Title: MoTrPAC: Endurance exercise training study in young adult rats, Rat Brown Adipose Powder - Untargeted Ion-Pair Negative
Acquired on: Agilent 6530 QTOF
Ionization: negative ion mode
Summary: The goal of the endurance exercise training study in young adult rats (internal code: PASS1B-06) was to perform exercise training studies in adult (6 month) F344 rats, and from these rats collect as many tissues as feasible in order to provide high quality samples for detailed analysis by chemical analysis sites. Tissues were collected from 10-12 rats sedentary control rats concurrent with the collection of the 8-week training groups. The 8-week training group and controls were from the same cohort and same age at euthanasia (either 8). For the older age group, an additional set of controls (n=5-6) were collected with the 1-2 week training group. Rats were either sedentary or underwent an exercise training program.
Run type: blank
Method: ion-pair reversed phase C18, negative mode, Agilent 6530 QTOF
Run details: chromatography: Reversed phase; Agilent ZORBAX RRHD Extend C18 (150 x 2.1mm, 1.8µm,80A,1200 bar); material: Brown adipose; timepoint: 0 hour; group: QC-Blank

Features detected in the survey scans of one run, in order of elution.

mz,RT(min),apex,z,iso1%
490.833,2.62,2.9e3,-,-
517.962,2.62,2.4e3,-,-
446.904,2.62,2.2e3,-,-
838.947,2.62,2.0e3,-,-
555.872,2.62,2.0e3,-,-
796.884,2.62,1.8e3,-,-
646.983,2.62,1.8e3,-,-
689.907,2.62,1.7e3,-,-
617.923,2.62,1.7e3,-,-
237.951,2.62,1.7e3,-,-
520.963,2.62,1.6e3,-,-
858.917,2.62,1.5e3,-,-
499.985,2.62,1.5e3,-,-
234.866,2.63,3.8e3,-,-
698.934,2.63,2.6e3,-,-
716.947,2.63,2.6e3,-,-
654.840,2.63,2.2e3,-,-
398.874,2.63,2.2e3,-,-
546.866,2.63,1.9e3,-,-
700.920,2.63,1.9e3,-,-
622.964,2.63,1.9e3,-,-
199.851,2.63,1.9e3,-,-
449.912,2.63,1.9e3,-,-
638.876,2.63,1.7e3,-,-
367.912,2.63,1.6e3,-,-
672.833,2.63,1.5e3,-,-
454.897,2.65,3.3e3,-,-
372.890,2.65,2.4e3,-,-
613.919,2.65,2.3e3,-,-
468.885,2.65,2.2e3,-,-
255.233,2.65,2.0e3,-,-
782.931,2.65,1.8e3,-,-
769.912,2.65,1.8e3,-,-
159.940,2.65,1.7e3,-,-
214.897,2.65,1.7e3,-,-
653.920,2.65,1.6e3,-,-
587.938,2.65,1.5e3,-,-
631.888,2.65,1.5e3,-,-
816.924,2.67,2.5e3,-,-
675.952,2.67,2.4e3,-,-
740.938,2.67,2.1e3,-,-
374.893,2.67,1.9e3,-,-
776.904,2.67,1.6e3,-,-
478.967,2.68,2.5e3,-,-
774.918,2.68,2.4e3,-,-
762.962,2.68,2.0e3,-,-
580.930,2.68,1.6e3,-,-
750.913,2.68,1.6e3,-,-
556.871,2.70,2.6e3,-,-
492.830,2.70,1.9e3,-,-
505.870,2.70,1.6e3,-,-
524.974,2.70,1.5e3,-,-
756.940,2.72,2.7e3,-,-
600.951,2.72,2.6e3,-,-
538.924,2.72,2.0e3,-,-
641.967,2.72,1.8e3,-,-
695.909,2.72,1.6e3,-,-
1051.944,2.72,1.5e3,-,-
792.880,2.72,1.5e3,-,-
452.920,2.73,2.9e3,-,-
258.991,2.73,2.0e3,-,-
432.949,2.73,2.0e3,-,-
798.948,2.73,1.9e3,-,-
583.852,2.73,1.6e3,-,-
438.965,2.75,1.7e3,-,-
402.974,2.75,1.6e3,-,-
483.981,2.75,1.5e3,-,-
484.976,2.78,1.6e3,-,-
514.952,2.82,2.7e3,-,-
628.875,2.82,2.3e3,-,-
560.952,2.82,2.0e3,-,-
694.910,2.82,1.9e3,-,-
350.952,2.82,1.6e3,-,-
546.871,2.82,1.6e3,-,-
716.938,2.83,2.0e3,-,-
698.937,2.85,2.5e3,-,-
316.868,2.85,2.1e3,-,-
480.878,2.85,1.9e3,-,-
732.930,2.87,2.4e3,-,-
696.917,2.87,1.9e3,-,-
740.929,2.87,1.8e3,-,-
604.973,2.87,1.6e3,-,-
354.945,2.87,1.6e3,-,-
714.881,2.87,1.5e3,-,-
519.948,2.87,1.5e3,-,-
620.922,2.87,1.5e3,-,-
559.959,2.87,1.5e3,-,-
652.925,2.88,2.0e3,-,-
776.893,2.88,1.5e3,-,-
660.933,2.92,1.6e3,-,-
211.065,2.93,3.9e3,-,-
473.039,2.95,1.9e3,-,-
487.022,2.95,1.7e3,-,-
302.917,2.95,1.7e3,-,-
214.898,2.95,1.7e3,-,-
245.002,2.97,2.5e3,-,-
584.965,2.97,2.4e3,-,-
268.979,2.97,1.9e3,-,-
573.008,2.97,1.7e3,-,-
409.008,2.98,4.0e3,-,-
